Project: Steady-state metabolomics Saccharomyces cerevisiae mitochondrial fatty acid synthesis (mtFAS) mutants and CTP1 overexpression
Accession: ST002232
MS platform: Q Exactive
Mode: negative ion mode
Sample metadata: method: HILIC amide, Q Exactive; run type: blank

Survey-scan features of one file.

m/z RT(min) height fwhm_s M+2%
202.099 6.50 6.5e5 7 -
139.052 6.50 6.3e5 11 -
160.088 6.50 6.3e5 5 -
271.095 6.50 6.1e5 10 -
135.945 6.51 1.7e6 3 -
217.109 6.51 1.6e6 12 -
170.073 6.51 1.1e6 11 -
180.078 6.51 8.6e5 7 -
186.067 6.51 7.8e5 7 -
199.099 6.51 7.6e5 3 -
189.042 6.51 7.3e5 10 -
238.110 6.51 7.2e5 6 -
122.073 6.51 7.0e5 10 -
256.120 6.51 6.9e5 4 -
215.057 6.51 6.7e5 6 -
145.060 6.51 5.9e5 10 -
137.072 6.51 5.9e5 9 -
111.000 6.53 3.1e6 2 -
248.973 6.53 1.4e6 24 -
244.985 6.53 1.0e6 6 -
236.979 6.53 7.6e5 10 -
103.015 6.53 6.3e5 7 -
114.937 6.54 2.5e6 3 -
82.041 6.54 1.5e6 2 -
116.935 6.54 1.1e6 3 -
314.022 6.54 1.1e6 1 -
210.969 6.54 7.2e5 3 -
289.027 6.54 6.7e5 2 -
82.030 6.55 1.9e6 2 -
188.083 6.55 9.5e5 11 -
146.939 6.55 8.1e5 2 -
190.929 6.55 6.4e5 2 -
111.000 6.55 1.8e6 23 -
96.960 6.56 1.0e6 3 -
123.902 6.56 7.6e5 14 -
114.937 6.57 9.3e5 6 -
130.932 6.58 7.4e5 9 -
135.971 6.59 6.3e5 21 -
99.926 6.61 7.8e5 22 -
116.921 6.61 6.3e5 21 -
384.178 6.68 7.3e5 24 -
100.934 6.69 1.9e6 22 -
508.241 6.69 1.9e6 22 -
434.205 6.69 8.6e5 22 -
455.215 6.70 6.6e5 22 -
119.035 6.70 1.0e6 23 -
411.208 6.72 1.3e6 22 -
446.181 6.74 9.0e5 21 -
481.242 6.75 1.7e6 22 -
579.279 6.75 8.7e5 22 -
552.279 6.77 6.6e5 22 -
456.210 6.77 8.8e5 21 -
248.961 6.80 1.8e6 22 -
316.948 6.83 1.2e6 22 -
384.935 6.85 6.4e5 22 -
452.923 6.87 5.8e5 22 -
180.973 6.87 6.9e5 22 -
116.929 6.90 2.8e6 23 -
114.937 6.91 2.6e6 2 -
116.935 6.91 1.2e6 1 -
146.939 6.92 2.2e6 1 -
190.929 6.92 1.4e6 2 -
82.041 6.92 1.4e6 2 -
102.949 6.92 1.3e6 1 -
81.046 6.92 1.1e6 2 -
143.939 6.92 5.8e5 2 -
277.009 6.93 1.8e6 2 -
203.058 6.93 6.3e5 2 -
79.940 6.94 7.0e5 2 -
97.913 6.94 6.3e5 4 -
82.030 6.95 2.3e6 3 -
119.037 6.95 7.3e5 3 -
100.934 6.95 3.3e6 1 -
111.000 6.95 2.3e6 1 -
248.973 6.95 1.8e6 2 -
182.989 6.95 1.6e6 2 -
82.041 6.95 1.6e6 1 -
180.990 6.95 1.1e6 2 -
116.935 6.95 1.0e6 3 -
236.979 6.95 1.0e6 2 -
230.986 6.95 7.6e5 2 -
82.041 6.98 1.3e6 2 -
508.241 6.98 1.1e6 3 -
411.208 6.98 7.8e5 2 -
579.279 6.98 5.8e5 3 -
174.983 6.98 2.4e6 1 -
111.000 6.98 1.4e6 1 -
248.973 6.98 1.1e6 2 -
100.934 6.99 2.1e6 1 -
82.030 6.99 2.1e6 3 -
119.036 7.01 7.1e5 3 -
160.052 7.02 2.8e6 9 -
114.937 7.02 2.3e6 2 -
248.973 7.02 2.2e6 1 -
180.990 7.02 1.8e6 2 -
182.989 7.02 1.6e6 2 -
236.979 7.02 1.4e6 2 -
244.985 7.02 1.3e6 2 -
230.986 7.02 1.3e6 2 -
116.921 7.02 1.2e6 2 -
